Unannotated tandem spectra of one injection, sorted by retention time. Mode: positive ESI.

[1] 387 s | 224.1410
79.0552 [65]; 93.0695 [364]; 94.0742 [42]; 100.1131 [41]; 101.9503 [187]; 121.0653 [301]; 165.0550 [999]; 166.0591 [130]

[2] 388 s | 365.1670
79.0528 [153]; 85.0330 [153]; 97.0244 [126]; 105.0691 [165]; 119.0488 [664]; 130.0719 [129]; 136.0511 [135]; 137.0985 [202]; 140.1254 [126]; 149.0993 [238]
158.1143 [147]; 177.1286 [165]; 205.1210 [150]; 205.1674 [211]; 229.1216 [999]; 230.1232 [153]; 237.1541 [129]; 243.1731 [180]; 249.1138 [126]; 257.1104 [120]
258.2680 [159]; 275.1987 [199]; 277.0929 [138]; 277.1901 [126]; 316.1692 [141]; 322.6992 [177]; 325.1854 [161]; 351.2484 [370]

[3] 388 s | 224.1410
79.0532 [112]; 93.0710 [313]; 94.0741 [42]; 100.1130 [46]; 101.9508 [159]; 119.0518 [61]; 121.0659 [414]; 165.0558 [999]; 166.0599 [142]

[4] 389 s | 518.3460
171.1052 [59]; 184.0738 [999]; 185.0755 [72]; 245.1376 [94]; 259.2047 [106]; 333.2419 [101]; 419.3311 [44]; 503.3339 [47]

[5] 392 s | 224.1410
79.0536 [75]; 93.0707 [344]; 94.0746 [41]; 99.9698 [53]; 100.1123 [75]; 101.9504 [143]; 119.0512 [64]; 121.0651 [312]; 165.0553 [999]; 166.0596 [124]

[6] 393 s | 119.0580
58.0652 [84]; 77.0377 [190]; 91.0561 [999]; 92.0538 [57]; 92.0619 [52]

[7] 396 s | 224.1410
79.0540 [75]; 93.0704 [314]; 100.1139 [49]; 101.9494 [189]; 119.0491 [62]; 121.0645 [311]; 142.9788 [45]; 165.0555 [999]; 166.0591 [76]

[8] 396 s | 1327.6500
163.0618 [77]; 165.0936 [43]; 213.1646 [71]; 321.0925 [43]; 339.0945 [86]; 407.3308 [56]; 419.3371 [71]; 420.3274 [61]; 437.3467 [101]; 455.3476 [85]
489.3690 [106]; 512.3566 [94]; 518.3358 [58]; 529.3863 [79]; 541.3726 [44]; 555.2447 [51]; 567.3854 [73]; 604.4081 [75]; 625.1597 [999]; 626.1644 [195]
627.1672 [47]; 649.4763 [71]; 659.6199 [53]; 725.4296 [226]; 726.4265 [94]; 726.4565 [86]; 727.4370 [66]; 933.7889 [43]

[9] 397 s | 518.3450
104.1073 [729]; 184.0735 [999]; 185.0781 [58]; 500.3123 [247]; 501.3119 [61]

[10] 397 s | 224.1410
79.0550 [93]; 93.0699 [382]; 99.9671 [40]; 101.9503 [171]; 121.0651 [348]; 165.0551 [999]; 166.0584 [96]

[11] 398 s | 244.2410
57.0705 [75]; 62.0601 [734]; 67.0545 [51]; 71.0849 [113]; 81.0704 [68]; 83.0848 [55]; 85.1001 [90]; 95.0867 [122]; 97.1001 [47]; 109.1018 [204]
124.0880 [97]; 183.1716 [164]; 183.1839 [41]; 226.2173 [279]; 227.2003 [999]; 228.2032 [204]; 229.2073 [50]

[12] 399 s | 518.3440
104.1077 [527]; 184.0736 [999]; 258.1062 [45]; 317.1639 [67]; 335.2532 [41]; 419.3345 [50]; 500.2896 [50]; 500.3163 [195]; 501.3207 [54]

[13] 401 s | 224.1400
79.0531 [81]; 93.0704 [343]; 100.1137 [44]; 101.9505 [154]; 119.0487 [59]; 121.0664 [249]; 165.0557 [999]; 166.0591 [78]

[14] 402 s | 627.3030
119.0852 [543]; 121.1008 [277]; 140.0441 [289]; 167.0802 [444]; 180.0297 [248]; 184.0768 [999]; 199.1429 [243]; 237.1198 [248]; 309.1396 [300]; 331.1965 [283]
335.2258 [254]; 372.7566 [341]; 389.0863 [525]; 426.1640 [872]; 432.1589 [237]; 440.8977 [300]; 459.2229 [271]; 469.3130 [422]; 479.9662 [335]; 497.4067 [231]
499.2159 [231]; 545.7603 [572]; 551.2044 [318]; 567.2538 [243]; 571.1779 [271]; 594.3645 [231]; 597.6107 [329]; 606.7559 [358]

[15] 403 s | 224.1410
79.0538 [73]; 93.0707 [341]; 101.9500 [139]; 119.0486 [44]; 121.0650 [280]; 165.0551 [999]; 166.0608 [131]

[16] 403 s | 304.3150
91.0549 [545]; 139.0416 [95]; 212.2379 [999]; 213.2399 [175]; 230.9733 [52]; 265.1028 [53]

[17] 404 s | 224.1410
60.0796 [47]; 79.0548 [78]; 91.0544 [54]; 93.0704 [364]; 94.0748 [49]; 100.1128 [67]; 101.9506 [166]; 119.0503 [65]; 121.0647 [279]; 165.0549 [999]

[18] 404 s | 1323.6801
131.0478 [150]; 245.1002 [86]; 295.1036 [247]; 339.0998 [102]; 389.3145 [97]; 401.3176 [111]; 407.3281 [313]; 408.3367 [100]; 419.3296 [322]; 437.3415 [283]
438.3395 [197]; 439.3525 [87]; 455.3439 [122]; 489.3742 [220]; 490.3716 [207]; 491.3782 [74]; 507.3866 [96]; 567.3864 [109]; 569.3917 [91]; 585.3913 [142]
603.4007 [176]; 625.1631 [999]; 632.3975 [92]; 683.4135 [78]; 685.4214 [116]; 725.4526 [171]; 831.7777 [80]; 1225.3770 [89]

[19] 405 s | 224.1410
79.0545 [83]; 93.0698 [265]; 100.1106 [43]; 101.9507 [158]; 119.0484 [44]; 121.0659 [382]; 122.0682 [43]; 165.0552 [999]; 166.0569 [76]

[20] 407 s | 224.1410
79.0539 [103]; 93.0701 [319]; 101.9513 [127]; 119.0470 [44]; 121.0653 [290]; 165.0549 [999]; 166.0599 [111]

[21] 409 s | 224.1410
79.0547 [127]; 93.0703 [305]; 100.1118 [60]; 101.9502 [189]; 119.0512 [73]; 121.0665 [257]; 138.9722 [44]; 165.0552 [999]; 166.0571 [157]

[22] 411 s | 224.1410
79.0537 [91]; 93.0704 [314]; 100.1153 [43]; 101.9518 [222]; 121.0661 [304]; 142.9776 [44]; 165.0542 [999]; 166.0600 [110]

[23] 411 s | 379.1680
105.0718 [262]; 112.9892 [164]; 141.0176 [149]; 147.1215 [140]; 158.1180 [194]; 164.9291 [197]; 183.1445 [197]; 189.1273 [131]; 197.1451 [140]; 201.0476 [127]
209.1311 [128]; 230.0181 [152]; 234.9912 [456]; 241.1075 [170]; 251.1764 [137]; 260.8519 [182]; 277.1243 [137]; 283.2570 [170]; 285.1887 [200]; 287.1616 [146]
295.1483 [131]; 317.1768 [164]; 330.2830 [134]; 333.1450 [999]; 334.1565 [224]; 337.6747 [140]; 341.1791 [167]; 365.2457 [233]

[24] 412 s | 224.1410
58.0666 [42]; 79.0542 [52]; 93.0697 [355]; 100.1138 [45]; 101.9511 [199]; 121.0645 [253]; 165.0550 [999]; 166.0602 [83]

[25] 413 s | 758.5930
184.0738 [999]; 185.0758 [42]

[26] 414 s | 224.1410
60.0810 [58]; 79.0548 [123]; 93.0700 [259]; 100.1115 [51]; 101.9511 [203]; 121.0641 [342]; 137.9663 [47]; 142.9777 [41]; 165.0547 [999]; 166.0567 [101]

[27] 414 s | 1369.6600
425.3407 [49]; 625.1586 [999]; 626.1596 [230]; 767.4474 [354]; 768.4571 [243]; 769.4674 [70]

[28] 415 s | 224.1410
60.0809 [42]; 79.0554 [48]; 91.0542 [44]; 93.0701 [347]; 101.9495 [150]; 121.0655 [229]; 165.0549 [999]; 166.0593 [103]

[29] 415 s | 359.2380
109.1024 [10]; 123.0628 [10]; 129.0199 [8]; 149.0178 [8]; 157.0989 [8]; 160.0153 [14]; 165.0896 [11]; 218.1268 [8]; 225.0082 [9]; 236.8618 [12]
242.1546 [8]; 243.1244 [8]; 285.1335 [13]; 291.1568 [8]; 296.1788 [8]; 297.2221 [10]; 317.1658 [36]; 319.1923 [33]; 320.2545 [24]; 321.1385 [9]
321.2302 [27]; 321.2564 [11]; 328.1645 [8]; 341.1981 [10]; 341.2379 [12]; 342.2815 [9]; 359.2420 [999]

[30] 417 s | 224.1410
58.0652 [48]; 79.0558 [91]; 93.0704 [413]; 100.1123 [43]; 101.9494 [209]; 121.0649 [293]; 137.9654 [45]; 165.0555 [999]; 166.0582 [133]; 207.0279 [50]
208.0374 [41]; 209.0266 [45]

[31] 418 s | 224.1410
79.0547 [77]; 93.0702 [302]; 94.0741 [56]; 101.9503 [182]; 121.0643 [267]; 122.0674 [42]; 165.0546 [999]; 166.0597 [95]; 207.0309 [76]

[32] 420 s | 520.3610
139.0368 [146]; 159.0819 [71]; 161.0641 [59]; 163.1106 [110]; 169.1267 [54]; 177.0908 [73]; 184.0731 [999]; 186.0727 [64]; 195.1345 [56]; 211.0453 [51]
212.1462 [92]; 223.1691 [55]; 251.1685 [55]; 283.1304 [56]; 315.2319 [61]; 327.0131 [108]; 337.2724 [55]; 355.9320 [59]; 358.2867 [57]; 362.8334 [110]
382.1537 [108]; 395.2885 [50]; 419.3226 [88]; 479.3135 [593]; 480.2939 [106]; 480.3155 [51]; 503.3288 [101]; 520.3590 [107]

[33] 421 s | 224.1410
58.0653 [45]; 79.0546 [92]; 93.0704 [374]; 100.1129 [48]; 101.9504 [206]; 119.0478 [43]; 121.0651 [354]; 165.0557 [999]; 166.0587 [103]

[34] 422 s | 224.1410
58.0648 [81]; 79.0549 [94]; 93.0701 [420]; 100.1107 [66]; 101.9504 [193]; 119.0489 [77]; 121.0656 [337]; 165.0549 [999]; 166.0592 [109]; 171.0569 [49]

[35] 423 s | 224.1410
79.0539 [68]; 93.0696 [282]; 100.1134 [53]; 101.9500 [211]; 119.0505 [44]; 121.0657 [309]; 141.9332 [44]; 165.0547 [999]; 166.0570 [137]

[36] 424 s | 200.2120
71.0860 [411]; 73.0290 [112]; 74.0933 [161]; 76.9330 [188]; 81.0694 [247]; 85.1001 [125]; 88.0799 [112]; 95.0886 [533]; 97.1028 [133]; 100.0763 [333]
102.0923 [999]; 107.0907 [144]; 110.0789 [123]; 114.9579 [335]; 115.9515 [112]; 116.1069 [419]; 117.9624 [863]; 119.0639 [161]; 121.0474 [280]; 126.1258 [112]
133.0658 [114]; 145.0165 [147]; 150.0934 [207]; 163.9819 [210]; 165.9803 [235]; 168.9691 [166]; 182.1969 [150]; 182.9683 [117]

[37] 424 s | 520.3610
104.1075 [580]; 184.0740 [999]; 185.0779 [65]; 502.3286 [245]; 503.3305 [67]

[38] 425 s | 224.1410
79.0545 [81]; 93.0704 [338]; 100.1137 [75]; 101.9506 [145]; 121.0652 [246]; 165.0549 [999]; 166.0594 [103]

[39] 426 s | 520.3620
104.1077 [595]; 105.1090 [45]; 184.0733 [999]; 185.0786 [57]; 481.3258 [109]; 502.3303 [269]; 503.3330 [93]

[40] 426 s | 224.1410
79.0550 [73]; 93.0697 [323]; 101.9511 [120]; 119.0491 [49]; 121.0645 [303]; 165.0551 [999]; 166.0605 [92]

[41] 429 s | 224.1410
79.0547 [89]; 93.0710 [357]; 101.9497 [174]; 121.0650 [298]; 137.9644 [50]; 165.0549 [999]; 166.0581 [92]

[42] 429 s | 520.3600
83.0488 [74]; 84.0763 [135]; 104.1068 [575]; 120.0472 [84]; 163.0746 [130]; 184.0667 [742]; 184.0765 [999]; 185.0779 [99]; 286.0551 [83]; 300.1055 [81]
315.1228 [172]; 321.2588 [80]; 325.1292 [104]; 337.2632 [139]; 343.1245 [122]; 343.1384 [128]; 367.2459 [76]; 381.1937 [85]; 389.3239 [130]; 398.1008 [84]
398.1204 [81]; 452.2921 [76]; 479.3163 [165]; 481.1352 [87]; 483.0714 [95]; 502.2969 [77]; 502.3257 [342]; 505.3618 [78]

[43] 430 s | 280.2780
69.0706 [136]; 81.0693 [239]; 83.0861 [217]; 95.0853 [335]; 97.1006 [143]; 107.0843 [118]; 109.1007 [287]; 114.0908 [137]; 119.0861 [104]; 121.1016 [171]
123.1172 [206]; 133.1010 [206]; 135.1162 [148]; 137.1346 [158]; 147.1178 [148]; 149.1326 [158]; 151.1497 [116]; 161.1326 [169]; 163.1482 [155]; 165.1644 [153]
175.1484 [133]; 179.1807 [142]; 189.1652 [93]; 221.2283 [87]; 245.2256 [840]; 246.2281 [173]; 263.2374 [999]; 264.2416 [200]

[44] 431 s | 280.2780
69.0699 [101]; 81.0706 [354]; 83.0859 [174]; 95.0863 [353]; 97.1016 [202]; 107.0860 [109]; 109.1017 [292]; 114.0922 [131]; 119.0866 [116]; 121.1022 [188]
123.1174 [228]; 128.1086 [96]; 133.1016 [214]; 135.1174 [95]; 137.1322 [123]; 147.1174 [174]; 149.1333 [174]; 151.1481 [122]; 161.1324 [174]; 163.1483 [135]
165.1645 [133]; 175.1501 [117]; 189.1643 [93]; 221.2260 [109]; 245.2257 [876]; 246.2293 [184]; 263.2370 [999]; 264.2402 [182]

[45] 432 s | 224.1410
58.0679 [42]; 79.0550 [73]; 93.0706 [291]; 100.1117 [56]; 101.9505 [77]; 119.0509 [54]; 121.0661 [276]; 165.0554 [999]; 166.0565 [100]

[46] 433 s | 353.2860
81.0701 [86]; 95.0851 [113]; 107.0853 [45]; 109.1007 [73]; 121.1006 [87]; 123.1161 [112]; 131.0855 [68]; 133.1023 [54]; 135.1170 [142]; 137.1351 [55]
145.1018 [63]; 147.1176 [62]; 149.1342 [121]; 159.1156 [89]; 161.1320 [43]; 163.1480 [136]; 173.1313 [111]; 177.1646 [49]; 187.1118 [123]; 187.1511 [83]
243.2110 [209]; 244.2131 [59]; 261.2208 [999]; 262.2264 [223]; 263.2289 [69]; 279.2354 [53]; 315.1965 [144]; 335.2577 [59]

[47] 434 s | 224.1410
79.0553 [96]; 93.0703 [341]; 94.0741 [45]; 101.9504 [125]; 119.0519 [60]; 121.0656 [229]; 165.0551 [999]; 166.0592 [46]

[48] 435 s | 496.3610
184.0733 [999]; 185.0800 [47]; 325.2354 [50]

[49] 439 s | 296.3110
81.0716 [397]; 83.0456 [129]; 89.0840 [120]; 95.0844 [265]; 107.0847 [141]; 109.1014 [422]; 123.1176 [403]; 127.1143 [864]; 135.1191 [488]; 149.1318 [322]
169.1244 [183]; 175.1468 [115]; 178.1772 [150]; 185.1301 [134]; 193.1211 [115]; 198.1432 [117]; 233.2286 [166]; 243.2118 [141]; 253.2066 [120]; 256.2394 [123]
256.2570 [238]; 256.2688 [260]; 261.2198 [151]; 279.2307 [999]; 280.2315 [211]; 281.1961 [183]; 281.2137 [126]; 282.2757 [133]

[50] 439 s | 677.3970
154.0218 [212]; 184.0719 [999]; 296.1524 [255]; 354.0807 [363]; 359.1093 [233]; 373.1022 [307]; 399.3032 [186]; 409.3477 [216]; 425.2404 [220]; 467.2216 [182]
493.3315 [220]; 517.2134 [315]; 517.3425 [281]; 519.3828 [251]; 521.0496 [220]; 524.3305 [285]; 540.6887 [177]; 555.0773 [285]; 567.5396 [333]; 589.3878 [242]
608.2663 [393]; 621.2358 [186]; 636.7966 [264]; 637.4247 [255]; 638.4103 [246]; 660.3113 [307]; 660.3959 [298]; 661.4642 [182]

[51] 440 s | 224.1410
79.0543 [98]; 93.0705 [373]; 101.9490 [120]; 121.0653 [231]; 122.0675 [48]; 165.0549 [999]; 166.0584 [154]

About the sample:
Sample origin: Camellia sinensis
Material: green tea
Data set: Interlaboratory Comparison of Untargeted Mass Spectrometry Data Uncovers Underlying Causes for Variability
